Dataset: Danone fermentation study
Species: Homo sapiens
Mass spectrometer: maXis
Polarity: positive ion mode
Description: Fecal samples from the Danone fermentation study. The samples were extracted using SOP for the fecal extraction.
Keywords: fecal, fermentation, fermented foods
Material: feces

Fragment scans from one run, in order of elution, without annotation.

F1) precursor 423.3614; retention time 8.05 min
strong (>30%): 423.358
medium (5-30%): 85.101 109.101 121.063 121.100 123.119 135.118 137.097 138.099 139.113 146.097 149.130 153.003 163.151 175.128 177.158 178.097 191.171 201.164 205.087 215.179 217.202 224.165 245.230 258.245 261.201 269.233 285.269 305.220 311.131 313.255 325.286 327.268 341.289 367.215 378.927

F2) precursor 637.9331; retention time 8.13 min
strong (>30%): 87.043 325.194 635.457 637.931
medium (5-30%): 81.032 130.058 157.120 229.139 258.164 261.171 283.260 301.214 306.173 313.243 313.271 327.173 337.099 417.252 453.343 467.345 491.334 510.793 626.401 627.444 629.960 634.921 635.945 636.422

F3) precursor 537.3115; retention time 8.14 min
strong (>30%): 282.281 537.310
medium (5-30%): 93.071 108.085 117.087 133.083 155.108 164.930 165.090 177.049 183.096 196.099 252.004 260.195 262.247 299.301 300.299 326.272 331.155 337.102 399.283 448.204 499.273 516.336 522.417 532.841 534.411 534.485 534.676 535.289 535.394 535.489
weak (<5%): 470.376 489.309

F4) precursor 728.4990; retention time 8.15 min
strong (>30%): 728.497
medium (5-30%): 101.095 115.073 117.091 175.130 186.125 233.177 717.495 724.615 725.612 726.026 726.519
weak (<5%): 163.111 171.100 182.936 197.147 215.135 234.174 244.169 260.945 263.222 273.171 282.194 282.725 293.147 331.730 401.314 459.222 505.316 621.429 724.419 724.949 725.426 725.477 725.571 725.875

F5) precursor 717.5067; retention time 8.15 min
strong (>30%): 117.090 175.132 215.145 233.176
medium (5-30%): 81.030 87.043 99.080 176.142 189.112 227.128 244.162 251.190 252.168 255.156 265.208 270.705 273.186 292.214 311.086 331.229 357.282 415.241 505.339 510.341 525.279 564.385 621.431 714.477 714.519 714.961 715.446 715.558

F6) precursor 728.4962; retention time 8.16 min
strong (>30%): 728.498
medium (5-30%): 117.091 175.133 725.404 726.022 726.523
weak (<5%): 81.032 157.108 161.095 186.122 215.145 233.177 273.190 331.225 331.730 337.104 349.257 354.942 357.275 389.251 476.843 505.343 506.340 563.387 564.387 621.424 622.415 680.450 718.010 724.467 724.606 724.972 725.464 725.968

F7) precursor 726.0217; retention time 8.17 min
strong (>30%): 117.090 175.132 233.174 723.392 723.482 723.598 724.387 724.467 726.027
medium (5-30%): 81.032 99.081 115.077 186.124 245.172 269.011 273.192 298.312 337.104 338.114 411.357 429.290 505.336 593.333 594.326 621.331 661.450 717.498 718.001 722.489 724.082

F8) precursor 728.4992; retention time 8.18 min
strong (>30%): 728.502
medium (5-30%): 117.090 175.132 726.020 726.529
weak (<5%): 81.031 87.044 108.086 176.140 215.146 233.174 244.170 273.182 313.199 329.204 331.230 331.731 387.234 389.255 389.778 447.294 448.299 505.332 570.509 717.509 718.009 718.509 724.417 724.461 724.977 725.470

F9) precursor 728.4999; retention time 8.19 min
strong (>30%): 728.501
medium (5-30%): 117.091 215.145 724.978 726.022 726.523
weak (<5%): 81.031 87.042 99.079 101.100 175.134 186.126 233.171 244.166 273.191 302.212 302.705 313.194 331.227 360.251 389.257 503.323 505.331 570.513 621.417 661.446 679.466 717.510 718.011 725.471

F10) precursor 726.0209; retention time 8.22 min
strong (>30%): 117.091 723.396 724.396 726.017
medium (5-30%): 115.074 159.141 175.134 186.124 215.149 233.172 244.169 273.185 291.214 302.208 331.233 331.729 337.106 371.249 389.267 447.292 505.339 533.309 563.364 621.410 667.321 668.365 679.465 717.510 717.997 718.497 722.591 722.991 723.466 723.545 723.606 724.481

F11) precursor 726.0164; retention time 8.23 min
strong (>30%): 99.082 117.090 175.136 215.146 244.166 505.346 723.392 723.473 724.476 726.025
medium (5-30%): 101.095 137.108 157.102 186.123 233.174 273.186 302.215 331.230 389.254 447.294 563.377 621.423 667.332 679.461 718.011 718.509 722.481 722.599 723.537 723.605 724.055

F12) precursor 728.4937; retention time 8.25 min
strong (>30%): 728.501
medium (5-30%): 117.091 186.125 725.474 726.026 726.528
weak (<5%): 81.031 87.043 101.098 157.125 175.130 215.148 244.169 272.179 273.186 302.200 331.224 389.246 433.256 447.293 448.300 503.301 505.338 552.495 563.377 564.383 671.357 717.507 718.513 719.017 724.975 725.399 726.409

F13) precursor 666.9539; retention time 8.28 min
strong (>30%): 87.044 365.136 646.432 664.473 665.435 666.951
medium (5-30%): 81.030 117.091 175.130 177.120 200.125 203.126 229.144 258.158 313.205 313.238 325.195 327.207 331.255 359.208 366.144 371.244 476.381 599.426 621.400 647.418 663.425 664.584 664.968

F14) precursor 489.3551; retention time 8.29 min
strong (>30%): 233.115 489.353
medium (5-30%): 162.956 221.225 235.129 273.072 411.362 487.367
weak (<5%): 99.093 113.065 121.100 143.084 143.110 161.080 175.109 195.118 205.095 207.106 253.125 303.208 321.160 337.104 338.103 357.258 361.197 384.382 412.371 417.255 450.858 473.280 473.378 484.083 486.287 486.354 487.423 487.834

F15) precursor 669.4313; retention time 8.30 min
strong (>30%): 669.431
medium (5-30%): 87.044 203.129 229.143 258.170 666.415 666.952 667.456
weak (<5%): 81.029 88.048 101.073 137.108 145.085 182.934 186.117 200.122 237.165 261.168 267.150 277.222 324.207 326.192 341.196 365.137 371.257 400.760 499.041 621.398 646.446 647.766 666.446

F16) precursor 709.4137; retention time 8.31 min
strong (>30%): 707.403 709.415
medium (5-30%): 337.108 365.136 653.345
weak (<5%): 87.044 115.074 117.095 233.171 251.125 287.184 287.682 297.028 338.104 365.005 366.133 478.223 505.276 523.217 551.282 552.292 577.264 579.283 597.294 605.323 608.353 614.346 651.246 651.338 654.358 692.424 694.116 706.453 706.595 706.969 707.477

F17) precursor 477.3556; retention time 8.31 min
strong (>30%): 477.355
medium (5-30%): 249.066 305.131 337.107 362.195 363.200 417.256 418.256 474.327 474.387 475.325
weak (<5%): 90.066 95.082 99.046 115.054 137.095 137.138 150.134 166.112 171.013 185.109 191.182 192.185 203.085 250.062 253.148 264.865 275.239 337.157 344.084 349.280 361.191 363.162 389.060 417.125 443.388

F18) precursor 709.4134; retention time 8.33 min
strong (>30%): 709.413
medium (5-30%): 365.138 366.141 653.346 707.399
weak (<5%): 87.045 117.091 135.082 175.134 179.032 200.122 229.138 233.182 297.019 337.108 393.147 467.373 495.310 523.211 539.220 549.272 574.408 577.263 579.281 580.275 607.334 633.313 651.339 654.354 679.456 690.442 705.965 706.475 706.727 707.306 707.471

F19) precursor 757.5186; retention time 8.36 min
strong (>30%): 757.520
medium (5-30%): 117.090 755.042 755.544
weak (<5%): 99.078 118.092 175.132 215.144 244.169 273.186 302.208 311.215 331.212 331.737 360.749 365.140 389.252 445.237 447.297 505.328 505.354 563.381 564.379 621.410 622.411 677.446 679.464 738.523 746.545 747.025 748.049 754.959

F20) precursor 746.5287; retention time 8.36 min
strong (>30%): 117.090 175.133 186.125 215.145 233.172 244.167 744.845
medium (5-30%): 81.032 99.082 115.075 118.095 157.120 166.128 176.134 273.184 291.219 313.195 357.781 389.253 390.247 438.301 447.291 467.311 487.324 505.335 545.372 561.357 563.367 619.410 621.408 679.458 735.495 737.496 744.045 744.503

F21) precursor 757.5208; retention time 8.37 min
strong (>30%): 757.520
medium (5-30%): 755.043 755.543
weak (<5%): 81.031 99.082 117.091 175.133 186.125 215.143 233.170 244.164 255.157 273.187 302.207 331.217 365.140 371.241 389.251 390.249 445.282 447.293 503.324 505.319 563.373 621.424 622.414 679.465 737.502 738.524 746.543 747.036 747.533 754.513

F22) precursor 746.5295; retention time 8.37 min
strong (>30%): 117.091 175.134 186.123 215.144 233.173 244.166 273.188 447.294 744.845
medium (5-30%): 81.031 99.082 101.095 115.076 118.092 157.125 206.139 255.160 291.218 302.207 302.705 313.195 325.226 329.255 331.215 360.246 389.248 503.322 505.334 563.379 603.398 621.416 679.458 737.500 738.512 743.522 746.530

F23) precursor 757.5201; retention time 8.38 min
strong (>30%): 757.520
medium (5-30%): 755.044 755.542
weak (<5%): 87.046 99.077 101.095 117.091 159.138 175.136 184.073 186.123 215.145 233.174 235.160 244.167 264.181 273.185 302.209 302.711 331.231 365.139 389.253 447.288 476.334 505.342 563.382 621.407 679.461 737.507 746.534 747.028 747.533 754.512

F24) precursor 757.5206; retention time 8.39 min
strong (>30%): 757.520
medium (5-30%): 755.042 755.545
weak (<5%): 99.080 101.098 115.074 117.091 175.134 186.124 215.148 233.174 244.166 273.188 302.209 311.212 331.227 360.256 365.136 387.238 389.256 447.295 505.335 563.382 621.419 622.418 679.460 680.464 737.500 738.509 746.531 747.029 747.531 754.037 754.500 754.543 755.425

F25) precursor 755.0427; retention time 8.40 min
strong (>30%): 117.091 273.188 302.209 755.041
medium (5-30%): 81.030 157.105 157.124 175.133 186.125 215.145 233.178 244.166 275.055 313.199 331.223 386.795 389.251 447.293 505.350 506.336 563.377 564.401 621.419 622.416 679.457 737.501 747.025 747.524 751.521 752.571 753.493

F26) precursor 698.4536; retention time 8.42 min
strong (>30%): 695.980 698.455
medium (5-30%): 87.043 696.479
weak (<5%): 81.032 116.082 133.086 145.085 175.132 189.126 200.123 201.129 205.138 258.156 316.201 319.217 337.104 476.290 525.293 533.332 591.379 646.922 647.451 649.412 675.448 675.940 695.540 696.608

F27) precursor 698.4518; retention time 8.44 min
strong (>30%): 698.454
medium (5-30%): 87.044 200.119 695.975 696.478
weak (<5%): 81.031 117.087 203.130 229.140 287.187 316.193 337.107 341.193 359.207 535.435 675.449 676.463 677.531 695.408 695.544 696.414 696.541 696.630

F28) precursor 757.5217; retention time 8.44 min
strong (>30%): 757.519
medium (5-30%): 755.042 755.546
weak (<5%): 99.080 101.095 115.074 117.092 175.135 186.123 215.146 244.161 273.187 311.219 331.225 387.240 445.229 447.290 505.330 506.337 563.382 621.425 677.441 679.469 737.500 738.508 746.540 747.058 753.986 754.027 754.535 754.938 754.970

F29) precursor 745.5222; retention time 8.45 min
strong (>30%): 81.033 99.081 101.095 115.074 117.090 157.124 175.133 185.117 186.124 214.140 215.145 233.176 243.158 244.167 273.185 302.207 313.195 331.224 389.255 447.288 505.331 563.374 679.459 737.507 742.504 742.991 743.194 743.534
medium (5-30%): 197.116 272.183 503.316 561.352 584.487 621.418 622.432 738.505

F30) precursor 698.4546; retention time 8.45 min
strong (>30%): 696.476 698.454
medium (5-30%): 87.045 203.126 695.974 696.550
weak (<5%): 81.033 89.056 101.061 175.139 200.117 205.201 229.146 258.168 287.185 308.300 337.107 353.299 415.225 417.247 457.273 573.383 675.442 675.946 695.478 695.532 696.821

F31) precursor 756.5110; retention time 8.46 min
strong (>30%): 756.514
medium (5-30%): 87.045 99.079 117.092 175.135 214.139 331.233 387.238 445.217 445.276 447.303 503.326 505.330 747.030 753.530 754.043 754.538
weak (<5%): 118.099 157.102 184.075 186.121 215.149 233.171 291.218 329.199 365.125 389.255 399.218 443.274 507.347 553.375 589.418 621.420 679.458 738.512 753.465

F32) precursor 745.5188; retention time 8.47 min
strong (>30%): 117.091 742.497 742.998 743.509 745.513
medium (5-30%): 81.031 87.043 99.082 101.096 115.075 157.120 175.128 185.116 186.122 214.135 215.145 243.158 244.167 248.169 272.177 273.187 383.264 387.232 389.255 407.314 409.266 445.273 447.297 505.330 524.362 621.410 679.462 737.497 743.197 743.868 743.999

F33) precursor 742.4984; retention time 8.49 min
strong (>30%): 742.498
medium (5-30%): 87.044 99.081 101.097 115.075 117.091 159.140 175.132 214.139 233.172 244.169 262.194 273.188 320.241 360.247 363.916 387.234 389.258 438.788 447.291 497.343 505.337 525.356 562.370 719.493 719.984 739.475 739.579 740.024 740.530

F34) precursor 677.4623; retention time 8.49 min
strong (>30%): 337.104 365.135 677.463
medium (5-30%): 87.045 366.141
weak (<5%): 117.091 137.113 173.114 175.134 233.175 338.104 365.055 489.367 505.334 674.473 675.437 675.474 675.503 675.929

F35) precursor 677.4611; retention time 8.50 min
strong (>30%): 337.107 365.137 677.459
medium (5-30%): 366.139 421.230 674.471 674.534 675.456
weak (<5%): 87.045 117.089 338.108 338.324 365.072 419.214 422.225 489.342 492.377 494.487 675.528

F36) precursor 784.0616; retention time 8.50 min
strong (>30%): 117.092 233.175 505.347 780.466 781.525 781.586 784.056
medium (5-30%): 101.089 115.079 121.102 127.036 175.130 186.126 215.146 244.163 291.217 371.243 447.294 503.330 563.381 570.511 604.527 621.446 622.412 776.068 780.531 781.451 782.480

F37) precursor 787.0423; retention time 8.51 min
strong (>30%): 787.043
medium (5-30%): 117.089 175.134 784.063 784.561 785.057
weak (<5%): 115.072 157.121 184.080 186.127 215.144 233.173 244.165 255.152 260.237 274.188 302.205 313.204 328.326 331.223 389.254 447.292 503.328 505.342 588.529 589.541 621.444 679.463 737.509 750.595 751.579 775.563 782.987 783.590 785.528

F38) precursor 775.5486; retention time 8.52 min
strong (>30%): 117.090 175.135 186.123 215.144 233.174 244.169
medium (5-30%): 87.044 99.080 101.098 115.073 133.086 173.116 176.134 184.075 273.188 291.227 302.204 302.706 331.229 337.108 411.370 447.301 476.844 505.337 545.368 561.351 563.376 603.397 621.418 677.439 679.461 737.497 756.545 757.562 771.544 773.523

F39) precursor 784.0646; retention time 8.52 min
strong (>30%): 117.091 781.582 784.059
medium (5-30%): 157.103 175.133 186.124 215.145 233.176 260.235 277.211 302.204 328.329 360.256 365.138 418.303 427.276 445.232 447.290 485.300 505.328 563.380 588.538 606.535 621.409 622.423 679.459 737.500 750.590 751.576 780.450 780.517 781.470

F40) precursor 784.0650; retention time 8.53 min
strong (>30%): 117.090 447.293 750.591 780.469 781.580 784.066
medium (5-30%): 99.078 175.134 233.173 244.161 260.236 261.241 273.189 302.207 331.729 371.242 389.258 445.229 505.339 506.340 558.523 563.384 570.523 588.536 606.551 621.414 679.460 680.459 737.496 751.605 768.603 775.543 776.044 781.450 782.078
